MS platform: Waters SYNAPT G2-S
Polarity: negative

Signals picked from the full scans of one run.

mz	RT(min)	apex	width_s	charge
305.070	2.17	6.8e4	5	1
261.008	2.17	4.7e4	6	-
203.002	2.17	1.1e4	4	-
245.286	2.17	5.8e3	4	3
387.167	2.19	3.0e4	4	1
252.088	2.19	7.8e3	4	-
621.153	2.19	6.7e3	6	-
691.099	2.19	5.7e3	5	1
215.002	2.20	7.4e4	5	1
135.045	2.20	1.1e4	5	1
403.198	2.20	7.2e3	5	-
158.082	2.20	5.6e3	4	-
242.997	2.23	7.4e4	6	1
308.099	2.23	1.9e4	4	1
163.040	2.23	1.2e4	8	1
308.079	2.23	9.2e3	10	-
363.167	2.23	5.2e3	5	-
212.003	2.25	1.9e6	7	1
338.089	2.25	3.3e4	3	-
401.157	2.25	2.4e4	3	-
480.005	2.25	1.4e4	7	-
614.169	2.25	9.9e3	3	-
132.045	2.25	9.3e3	8	-
446.995	2.25	8.2e3	6	-
269.114	2.28	1.9e4	3	-
399.167	2.28	9.1e3	4	1
178.051	2.30	2.6e5	4	1
429.084	2.30	2.5e5	3	1
404.194	2.30	1.8e5	3	1
253.051	2.30	1.0e5	3	1
860.180	2.30	5.5e4	3	-
134.061	2.30	4.9e4	4	-
319.140	2.30	4.4e4	4	1
222.081	2.30	2.0e4	4	-
175.025	2.30	1.8e4	4	1
445.079	2.30	1.4e4	4	-
242.013	2.30	1.1e4	5	1
113.024	2.30	8.2e3	5	-
415.162	2.30	6.1e3	4	-
642.095	2.32	3.4e4	4	1
